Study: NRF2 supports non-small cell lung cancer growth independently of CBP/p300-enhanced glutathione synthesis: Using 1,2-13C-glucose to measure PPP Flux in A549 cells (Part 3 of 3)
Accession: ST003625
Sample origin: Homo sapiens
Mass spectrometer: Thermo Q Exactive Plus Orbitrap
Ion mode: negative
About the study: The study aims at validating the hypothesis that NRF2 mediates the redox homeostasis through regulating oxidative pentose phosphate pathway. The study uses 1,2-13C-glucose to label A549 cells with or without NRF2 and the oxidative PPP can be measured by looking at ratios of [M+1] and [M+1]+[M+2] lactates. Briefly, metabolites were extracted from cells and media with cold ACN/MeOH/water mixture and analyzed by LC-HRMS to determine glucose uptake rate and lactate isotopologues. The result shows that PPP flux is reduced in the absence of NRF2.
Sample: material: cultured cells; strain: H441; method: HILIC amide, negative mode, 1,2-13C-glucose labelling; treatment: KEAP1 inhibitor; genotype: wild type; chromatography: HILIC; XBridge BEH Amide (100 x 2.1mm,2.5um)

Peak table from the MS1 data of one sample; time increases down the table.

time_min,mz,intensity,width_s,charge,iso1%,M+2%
4.89,98.963,1.6e6,3,-,-,-
4.89,176.916,1.5e6,2,-,-,-
4.89,216.909,5.4e5,2,-,-,-
4.89,259.013,4.1e5,3,-,-,-
4.89,259.022,3.1e6,4,-,-,-
4.89,280.104,6.0e5,3,-,-,-
4.89,590.040,5.4e5,3,-,-,-
4.90,358.997,3.1e6,3,1,6,9
4.90,356.990,1.6e6,3,1,15,-
4.90,266.958,8.4e5,4,-,-,-
4.90,116.071,7.2e5,28,-,-,-
4.90,158.938,5.8e5,16,-,-,-
4.90,268.965,5.6e5,3,-,-,-
4.90,295.025,5.5e5,3,-,-,-
4.90,135.970,2.9e5,15,-,-,-
4.91,101.023,9.4e5,52,1,14,-
4.91,306.998,3.4e5,3,-,-,-
4.91,88.039,3.2e6,17,-,-,-
4.91,428.029,7.4e5,9,-,-,-
4.91,256.907,4.3e5,3,-,-,-
4.92,61.017,4.9e6,3,-,-,-
4.92,133.008,1.0e6,3,-,-,-
4.92,266.020,5.8e5,3,-,-,-
4.92,184.037,3.7e5,3,-,-,-
4.92,254.900,3.5e5,2,-,-,-
4.92,245.030,3.1e5,2,-,-,-
4.92,194.058,3.1e5,3,-,-,-
4.92,246.020,3.1e5,4,-,-,-
4.92,360.955,2.9e5,3,-,-,-
4.92,114.055,2.0e6,3,-,-,-
4.92,203.067,9.5e5,3,-,-,-
4.92,297.003,7.7e5,2,-,-,-
4.92,90.046,7.3e5,31,-,-,-
4.92,233.030,6.7e5,2,-,-,-
4.92,231.014,5.6e5,3,-,-,-
4.92,249.976,5.5e5,16,-,-,-
4.92,292.043,5.1e5,2,-,-,-
4.92,359.006,4.9e5,3,-,-,-
4.92,145.013,4.8e5,3,-,-,-
4.92,125.899,4.1e5,3,-,-,-
